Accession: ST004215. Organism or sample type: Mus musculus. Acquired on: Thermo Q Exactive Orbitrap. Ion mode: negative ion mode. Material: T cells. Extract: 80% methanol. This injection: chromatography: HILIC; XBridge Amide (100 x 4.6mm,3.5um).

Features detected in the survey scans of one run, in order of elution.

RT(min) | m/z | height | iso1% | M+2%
16.90 | 130.1053 | 5.7e4 | - | -
16.90 | 94.9719 | 3.2e4 | - | -
16.90 | 315.2542 | 2.3e4 | - | -
16.93 | 145.0619 | 6.1e4 | - | -
16.93 | 120.0666 | 5.0e4 | - | -
16.93 | 167.0350 | 4.7e4 | - | -
16.93 | 131.0763 | 4.2e4 | - | -
16.93 | 115.9416 | 3.1e4 | - | -
16.93 | 213.0881 | 2.8e4 | - | -
16.93 | 180.0779 | 2.8e4 | - | -
16.93 | 124.0504 | 2.4e4 | - | -
16.95 | 213.1495 | 2.6e4 | - | -
16.98 | 89.1132 | 2.5e5 | - | -
17.01 | 88.9367 | 2.1e5 | - | -
17.01 | 130.0470 | 1.2e5 | - | -
17.01 | 89.0359 | 3.4e4 | - | -
17.04 | 120.0383 | 3.9e5 | - | -
17.04 | 130.0510 | 3.3e5 | - | -
17.04 | 89.0019 | 2.2e5 | - | -
17.04 | 89.0374 | 4.7e4 | - | -
17.04 | 117.0387 | 4.2e4 | - | -
17.04 | 112.0517 | 3.4e4 | - | -
17.04 | 96.9875 | 3.3e4 | - | -
17.04 | 209.0810 | 3.2e4 | - | -
17.07 | 255.1073 | 5.2e4 | - | -
17.07 | 271.0810 | 5.0e4 | - | -
17.07 | 182.0571 | 2.9e4 | - | -
17.09 | 131.0832 | 1.3e5 | - | -
17.09 | 119.0310 | 6.2e4 | - | -
17.09 | 172.0615 | 4.0e4 | - | -
17.09 | 154.0510 | 3.4e4 | - | -
17.09 | 278.9289 | 3.4e4 | - | -
17.09 | 156.0779 | 2.4e4 | - | -
17.09 | 187.0420 | 2.4e4 | - | -
17.09 | 138.0306 | 2.4e4 | - | -
17.09 | 170.0459 | 2.4e4 | - | -
17.12 | 98.0246 | 1.2e5 | - | -
17.12 | 388.9445 | 4.6e4 | - | -
17.12 | 154.9282 | 2.8e4 | - | -
17.15 | 89.0219 | 4.3e5 | - | -
17.15 | 130.0826 | 3.2e5 | - | -
17.15 | 89.0474 | 2.2e5 | - | -
17.15 | 130.1278 | 1.5e5 | - | -
17.15 | 130.0704 | 6.5e4 | - | -
17.15 | 150.0311 | 5.0e4 | - | -
17.15 | 190.0720 | 5.0e4 | - | -
17.15 | 128.0305 | 3.2e4 | - | -
17.15 | 111.0563 | 2.8e4 | - | -
17.15 | 116.0573 | 2.5e4 | - | -
17.15 | 69.0094 | 2.4e4 | - | -
17.15 | 161.0568 | 2.4e4 | - | -
17.18 | 130.0511 | 3.3e5 | - | -
17.18 | 123.0451 | 1.7e5 | - | -
17.18 | 158.9702 | 2.6e4 | - | -
17.18 | 119.0009 | 2.3e4 | - | -
17.21 | 116.0759 | 1.2e5 | - | -
17.21 | 129.0608 | 6.4e4 | - | -
17.21 | 171.0663 | 5.6e4 | - | -
17.21 | 196.9942 | 5.3e4 | - | -
17.21 | 131.0764 | 4.6e4 | - | -
17.21 | 229.1556 | 4.6e4 | - | -
17.21 | 254.9676 | 3.5e4 | - | -
17.21 | 190.0507 | 2.7e4 | - | -
17.21 | 208.0729 | 2.6e4 | - | -
17.24 | 89.0157 | 7.3e4 | - | -
17.27 | 132.9463 | 1.2e5 | - | -
17.27 | 123.0200 | 2.6e4 | - | -
17.27 | 175.0724 | 2.4e4 | - | -
17.29 | 227.2016 | 7.7e4 | - | -
17.29 | 232.0825 | 2.6e4 | - | -
17.32 | 129.9308 | 1.8e5 | - | -
17.32 | 115.9399 | 6.8e4 | - | -
17.32 | 127.0013 | 6.5e4 | - | -
17.32 | 269.2119 | 5.0e4 | - | -
17.32 | 192.0666 | 4.2e4 | - | -
17.32 | 141.0305 | 3.9e4 | - | -
17.32 | 181.0983 | 2.4e4 | - | -
17.35 | 94.9806 | 2.3e5 | - | -
17.35 | 130.0968 | 7.2e4 | - | -
17.35 | 165.0670 | 4.3e4 | - | -
17.35 | 195.0873 | 4.2e4 | - | -
17.35 | 118.8980 | 3.7e4 | - | -
17.35 | 86.0250 | 3.0e4 | - | -
17.35 | 128.9015 | 2.9e4 | - | -
17.35 | 178.0510 | 2.7e4 | - | -
17.35 | 141.1924 | 2.7e4 | - | -
17.38 | 131.0349 | 2.5e5 | - | -
17.38 | 131.0843 | 1.4e5 | - | -
17.38 | 146.1016 | 5.3e4 | - | -
17.38 | 163.0149 | 2.4e4 | - | -
17.41 | 163.0401 | 5.7e4 | - | -
17.43 | 130.0986 | 5.8e4 | - | -
17.43 | 129.0508 | 5.2e4 | - | -
17.43 | 141.0669 | 4.1e4 | - | -
17.43 | 156.0051 | 4.1e4 | - | -
17.43 | 116.0630 | 3.2e4 | - | -
17.43 | 162.0560 | 3.2e4 | - | -
17.43 | 116.0790 | 2.7e4 | - | -
17.43 | 157.0057 | 2.5e4 | - | -
17.46 | 120.0383 | 4.0e5 | - | -
17.46 | 130.0832 | 3.0e5 | - | -
17.46 | 89.0345 | 1.0e5 | - | -
17.46 | 117.0688 | 5.7e4 | - | -
17.46 | 206.0821 | 3.1e4 | - | -
17.46 | 240.1351 | 3.1e4 | - | -
17.46 | 132.0567 | 2.7e4 | - | -
17.46 | 295.1397 | 2.5e4 | - | -
17.49 | 130.0823 | 3.6e5 | - | -
17.49 | 89.0158 | 1.2e5 | - | -
17.49 | 130.0708 | 7.9e4 | - | -
17.49 | 131.0661 | 4.4e4 | - | -
17.49 | 200.1291 | 3.2e4 | - | -
17.49 | 60.0198 | 3.1e4 | - | -
17.49 | 167.0461 | 3.0e4 | - | -
17.49 | 165.0783 | 2.5e4 | - | -
17.52 | 89.0473 | 2.2e5 | - | -
17.52 | 129.0194 | 1.2e5 | - | -
17.52 | 119.0307 | 7.0e4 | - | -
17.52 | 186.0771 | 4.8e4 | - | -
17.52 | 130.0995 | 4.5e4 | - | -
17.52 | 136.9911 | 3.9e4 | - | -
17.52 | 237.0613 | 2.7e4 | - | -
17.52 | 267.2326 | 2.6e4 | - | -
17.52 | 213.0879 | 2.4e4 | - | -
17.55 | 130.0511 | 3.6e5 | - | -
17.55 | 130.1265 | 1.4e5 | - | -
17.55 | 140.0354 | 5.9e4 | - | -
17.55 | 157.0506 | 5.0e4 | - | -
17.55 | 116.1050 | 4.7e4 | - | -
17.55 | 163.0805 | 3.2e4 | - | -
17.55 | 213.1494 | 2.5e4 | - | -
17.58 | 89.0016 | 2.3e5 | - | -
17.58 | 89.0336 | 1.1e5 | - | -
17.58 | 130.1043 | 6.3e4 | - | -
17.58 | 129.0509 | 5.2e4 | - | -
17.58 | 92.0256 | 2.6e4 | - | -
17.60 | 147.0662 | 1.1e5 | - | -
17.60 | 173.0819 | 6.1e4 | - | -
17.60 | 129.0518 | 3.8e4 | - | -
17.60 | 60.0198 | 2.5e4 | - | -
17.60 | 169.9916 | 2.4e4 | - | -
17.63 | 127.9966 | 3.0e4 | - | -
17.63 | 118.0410 | 2.4e4 | - | -
17.66 | 89.1128 | 4.1e5 | - | -
17.66 | 88.8489 | 4.4e4 | - | -
17.66 | 61.0203 | 2.5e4 | - | -
17.66 | 69.0094 | 2.3e4 | - | -
17.69 | 135.0122 | 5.5e4 | - | -
17.69 | 119.0699 | 3.1e4 | - | -
17.69 | 265.0747 | 2.7e4 | - | -
17.69 | 262.9549 | 2.5e4 | - | -
17.72 | 99.0087 | 4.6e4 | - | -
17.72 | 134.0538 | 2.4e4 | - | -
17.78 | 83.0253 | 1.0e5 | - | -
17.78 | 143.0542 | 5.6e4 | - | -
17.78 | 141.0227 | 3.2e4 | - | -
17.78 | 152.0352 | 2.6e4 | - | -
17.80 | 89.0478 | 1.9e5 | - | -
17.80 | 129.9329 | 1.4e5 | - | -
17.80 | 130.1050 | 6.2e4 | - | -
17.80 | 108.9018 | 2.6e4 | - | -
17.80 | 141.0556 | 2.5e4 | - | -
17.80 | 138.0561 | 2.4e4 | - | -
17.83 | 89.1128 | 2.9e5 | - | -
17.83 | 89.0342 | 1.0e5 | - | -
17.86 | 158.0457 | 4.1e4 | - | -
17.86 | 180.0415 | 2.6e4 | - | -
17.89 | 116.0678 | 1.1e5 | - | -
17.89 | 119.0310 | 6.3e4 | - | -
17.89 | 129.0508 | 5.5e4 | - | -
17.89 | 181.0095 | 2.6e4 | - | -
17.89 | 189.0879 | 2.5e4 | - | -
17.89 | 198.1498 | 2.4e4 | - | -
17.92 | 89.0023 | 2.3e5 | - | -
17.92 | 131.0843 | 1.3e5 | - | -
17.92 | 60.0190 | 6.4e4 | - | -
17.92 | 228.1241 | 3.4e4 | - | -
17.92 | 128.0305 | 3.2e4 | - | -
17.92 | 119.0000 | 3.2e4 | - | -
17.92 | 124.0036 | 2.5e4 | - | -
17.95 | 120.0383 | 4.1e5 | - | -
17.95 | 159.0298 | 3.2e4 | - | -
17.95 | 132.8678 | 3.1e4 | - | -
17.95 | 100.0402 | 3.0e4 | - | -
17.95 | 152.0466 | 3.0e4 | - | -
17.95 | 319.1300 | 2.5e4 | - | -
17.97 | 131.0349 | 2.4e5 | - | -
17.97 | 87.0202 | 1.1e5 | - | -
17.97 | 134.9435 | 4.9e4 | - | -
18.00 | 89.0275 | 4.1e5 | 10 | -
18.00 | 68.0141 | 7.8e4 | - | -
18.00 | 131.0759 | 4.6e4 | - | -
18.00 | 158.0611 | 2.6e4 | - | -
18.03 | 168.0430 | 6.2e4 | - | -
18.06 | 116.1060 | 4.1e4 | - | -
18.06 | 116.0794 | 2.5e4 | - | -
18.09 | 89.0151 | 1.3e5 | - | -
18.09 | 233.1545 | 3.0e4 | - | -
18.09 | 184.0615 | 2.8e4 | - | -
18.12 | 130.1260 | 1.2e5 | - | -
18.12 | 116.0677 | 1.0e5 | - | -
18.12 | 119.0306 | 7.1e4 | - | -
18.14 | 89.0343 | 1.3e5 | - | -
18.14 | 89.0302 | 8.4e4 | - | -
18.17 | 124.0514 | 2.6e4 | - | -
18.17 | 232.0824 | 2.5e4 | - | -
18.17 | 189.0879 | 2.4e4 | - | -
18.17 | 161.0567 | 2.3e4 | - | -
18.20 | 276.9496 | 2.8e4 | - | -
18.20 | 85.0661 | 2.8e4 | - | -
18.23 | 89.1127 | 4.4e5 | - | -
18.23 | 130.2430 | 2.4e5 | - | -
18.23 | 116.2028 | 8.3e4 | - | -
18.23 | 60.0194 | 4.0e4 | - | -
18.26 | 88.9359 | 3.5e5 | - | -
18.26 | 141.0223 | 3.4e4 | - | -
18.26 | 176.8434 | 2.5e4 | - | -
18.29 | 156.9977 | 6.6e4 | - | -
18.29 | 89.2013 | 3.8e4 | - | -
18.29 | 163.0149 | 2.4e4 | - | -
18.32 | 89.0024 | 2.4e5 | - | -
18.32 | 172.9578 | 1.5e5 | - | -
18.32 | 151.0235 | 3.4e4 | - | -
18.32 | 213.0878 | 2.6e4 | - | -
18.32 | 195.0774 | 2.5e4 | - | -
18.34 | 130.0824 | 3.3e5 | - | -
18.34 | 242.0797 | 1.8e5 | 10 | -
18.34 | 130.0986 | 5.0e4 | - | -
18.34 | 112.0233 | 3.5e4 | - | -
18.34 | 179.0825 | 3.3e4 | - | -
18.34 | 158.9701 | 3.2e4 | - | -
18.34 | 152.0353 | 2.7e4 | - | -
18.34 | 184.0380 | 2.5e4 | - | -
18.34 | 118.0226 | 2.4e4 | - | -
18.37 | 131.0349 | 2.3e5 | - | -
18.37 | 131.0842 | 1.4e5 | - | -
18.37 | 131.0761 | 5.1e4 | - | -
18.37 | 100.0402 | 3.2e4 | - | -
18.37 | 116.0572 | 2.8e4 | - | -
18.40 | 96.9875 | 2.9e4 | - | -
18.40 | 178.0509 | 2.4e4 | - | -
18.40 | 60.0198 | 2.4e4 | - | -
18.43 | 130.0756 | 4.2e4 | - | -
18.43 | 131.0543 | 3.4e4 | - | -
18.46 | 130.0828 | 2.5e5 | - | -
18.46 | 89.0339 | 1.1e5 | - | -
18.46 | 127.0013 | 5.9e4 | - | -
18.46 | 129.0308 | 2.8e4 | - | -
18.49 | 89.0152 | 1.4e5 | - | -
18.49 | 130.1054 | 5.4e4 | - | -
18.49 | 180.0778 | 2.5e4 | - | -
18.49 | 180.0376 | 2.4e4 | - | -
18.51 | 89.0477 | 1.9e5 | - | -
18.51 | 129.0194 | 1.2e5 | - | -
18.51 | 130.1281 | 1.1e5 | - | -
18.51 | 130.0712 | 7.6e4 | - | -
18.51 | 160.0404 | 3.4e4 | - | -
18.51 | 197.0488 | 2.7e4 | - | -
18.54 | 130.1267 | 1.2e5 | - | -
18.54 | 159.0662 | 6.1e4 | - | -
18.54 | 116.1050 | 4.7e4 | - | -
18.54 | 154.9282 | 2.6e4 | - | -
18.54 | 116.0571 | 2.6e4 | - | -
18.54 | 131.0463 | 2.4e4 | - | -
18.57 | 132.0940 | 6.5e4 | - | -
18.57 | 156.9976 | 6.1e4 | - | -
18.57 | 77.0156 | 3.8e4 | - | -
18.57 | 72.9932 | 3.7e4 | - | -
18.57 | 207.0508 | 3.0e4 | - | -
18.60 | 120.0383 | 3.9e5 | - | -
18.60 | 131.0841 | 1.2e5 | - | -
18.60 | 118.8996 | 3.6e4 | - | -
18.60 | 128.0409 | 2.9e4 | - | -
18.60 | 141.1927 | 2.4e4 | - | -
18.63 | 88.9370 | 2.8e5 | 5 | -
18.63 | 89.0471 | 2.4e5 | - | -
18.63 | 129.9328 | 1.5e5 | - | -
18.63 | 115.9414 | 5.1e4 | - | -
18.63 | 130.9572 | 4.1e4 | - | -
18.63 | 185.1182 | 3.8e4 | - | -
18.63 | 128.9030 | 3.1e4 | - | -
18.63 | 211.0721 | 2.6e4 | - | -
18.63 | 130.9148 | 2.5e4 | - | -
18.63 | 157.0699 | 2.5e4 | - | -
18.66 | 89.0340 | 1.4e5 | - | -
18.66 | 129.0507 | 6.1e4 | - | -
18.66 | 130.0983 | 4.1e4 | - | -
18.66 | 129.0953 | 2.7e4 | - | -
18.69 | 104.0433 | 5.5e4 | - | -
18.71 | 123.0281 | 1.3e5 | - | -
18.71 | 167.0462 | 2.7e4 | - | -
18.71 | 187.0512 | 2.4e4 | - | -
18.71 | 134.0538 | 2.4e4 | - | -
18.74 | 131.0756 | 5.6e4 | - | -
18.74 | 176.1192 | 2.7e4 | - | -
18.74 | 118.0410 | 2.5e4 | - | -
18.77 | 89.0014 | 1.8e5 | - | -
18.77 | 180.0414 | 2.3e4 | - | -
18.80 | 130.0703 | 4.8e4 | - | -
18.83 | 130.0822 | 3.1e5 | - | -
18.83 | 89.0341 | 1.5e5 | - | -
18.83 | 156.9976 | 5.7e4 | - | -
18.83 | 88.0123 | 4.0e4 | - | -
18.83 | 116.0858 | 2.4e4 | - | -
18.86 | 89.0217 | 4.7e5 | - | -
18.86 | 116.0675 | 1.0e5 | - | -
18.86 | 119.0305 | 7.8e4 | - | -
18.86 | 60.0199 | 3.7e4 | - | -
18.86 | 200.1290 | 2.4e4 | - | -
18.89 | 184.0382 | 2.7e4 | - | -
18.89 | 286.9117 | 2.6e4 | - | -
18.91 | 89.0023 | 2.4e5 | - | -
18.91 | 89.1138 | 1.5e5 | - | -
18.91 | 116.0675 | 8.8e4 | - | -
18.91 | 131.0664 | 4.9e4 | - | -
18.94 | 120.0382 | 4.2e5 | - | -
18.94 | 130.2445 | 7.0e4 | - | -
18.94 | 129.0507 | 6.5e4 | - | -
18.94 | 200.0927 | 5.6e4 | - | -
18.94 | 170.0458 | 2.4e4 | - | -
18.97 | 154.0873 | 5.3e4 | - | -
18.97 | 128.9016 | 4.1e4 | - | -
18.97 | 130.9132 | 3.7e4 | - | -
18.97 | 112.0516 | 3.0e4 | - | -
18.97 | 138.0560 | 2.6e4 | - | -
18.97 | 87.0453 | 2.5e4 | - | -
19.00 | 88.9362 | 3.8e5 | - | -
19.00 | 129.9311 | 1.8e5 | - | -
19.00 | 126.9051 | 8.5e4 | - | -
19.00 | 115.9401 | 6.6e4 | - | -
19.03 | 212.0903 | 2.6e4 | - | -
19.03 | 169.0870 | 2.3e4 | - | -
19.06 | 127.0401 | 8.4e4 | - | -
19.06 | 149.0469 | 4.4e4 | - | -
19.06 | 237.0612 | 2.5e4 | - | -
19.08 | 130.0832 | 2.6e5 | - | -
19.08 | 416.0222 | 1.2e5 | - | -
19.08 | 116.0682 | 8.7e4 | - | -
19.08 | 130.1039 | 5.5e4 | - | -
19.08 | 131.1124 | 2.5e4 | - | -
19.08 | 199.1338 | 2.3e4 | - | -
19.11 | 319.1299 | 2.4e4 | - | -
19.14 | 89.0306 | 1.0e5 | - | -
19.14 | 173.0046 | 3.4e4 | - | -
19.17 | 131.0349 | 2.5e5 | - | -
19.17 | 89.0339 | 1.2e5 | - | -
19.17 | 221.1028 | 2.4e4 | - | -
19.20 | 129.0194 | 1.2e5 | - | -
19.20 | 175.0724 | 2.6e4 | - | -
19.20 | 185.0122 | 2.5e4 | - | -
19.20 | 134.0539 | 2.4e4 | - | -
19.20 | 78.9861 | 2.3e4 | - | -
19.23 | 89.0472 | 2.5e5 | - | -
19.23 | 89.0153 | 9.6e4 | - | -
19.23 | 119.0696 | 3.6e4 | - | -
19.23 | 115.9415 | 3.0e4 | - | -
19.23 | 131.1113 | 2.7e4 | - | -
19.23 | 157.0056 | 2.5e4 | - | -
19.23 | 167.0462 | 2.5e4 | - | -
19.23 | 131.0543 | 2.4e4 | - | -
19.26 | 119.0308 | 7.7e4 | - | -
19.26 | 129.0510 | 6.6e4 | - | -
19.26 | 118.0591 | 2.7e4 | - | -
19.26 | 129.0665 | 2.4e4 | - | -
19.26 | 126.9982 | 2.4e4 | - | -
19.28 | 89.0345 | 1.0e5 | - | -
19.31 | 101.0243 | 2.6e5 | - | -
19.31 | 129.0950 | 3.1e4 | - | -
19.31 | 132.0567 | 2.8e4 | - | -
19.31 | 61.0203 | 2.7e4 | - | -
19.31 | 129.0749 | 2.5e4 | - | -
19.34 | 131.0840 | 1.0e5 | - | -
19.34 | 137.9963 | 3.2e4 | - | -
19.34 | 72.9931 | 3.0e4 | - | -
19.34 | 130.0747 | 2.9e4 | - | -
19.37 | 131.0349 | 2.3e5 | - | -
19.37 | 119.0385 | 8.3e4 | - | -
19.37 | 129.0597 | 5.9e4 | - | -
19.37 | 113.0608 | 3.3e4 | - | -
19.37 | 143.0826 | 2.9e4 | - | -
19.40 | 130.0935 | 2.1e5 | - | -
19.40 | 131.0763 | 5.9e4 | - | -
19.40 | 130.9129 | 4.2e4 | - | -
19.40 | 190.0179 | 2.8e4 | - | -
19.43 | 88.9360 | 3.9e5 | - | -
19.43 | 129.9307 | 1.6e5 | - | -
19.43 | 132.8678 | 9.3e4 | - | -
19.43 | 156.9976 | 7.6e4 | - | -
19.43 | 89.0346 | 5.9e4 | - | -
19.43 | 127.0149 | 5.8e4 | - | -
19.43 | 134.8652 | 4.4e4 | - | -
19.43 | 136.8629 | 3.0e4 | - | -
19.43 | 161.0567 | 2.4e4 | - | -
19.46 | 129.0194 | 1.2e5 | - | -
19.46 | 248.9730 | 7.5e4 | - | -
19.46 | 260.1120 | 2.6e4 | - | -
19.48 | 89.0338 | 1.1e5 | - | -
19.48 | 91.0554 | 4.9e4 | - | -
19.48 | 234.0980 | 3.4e4 | - | -
19.48 | 86.0250 | 2.6e4 | - | -
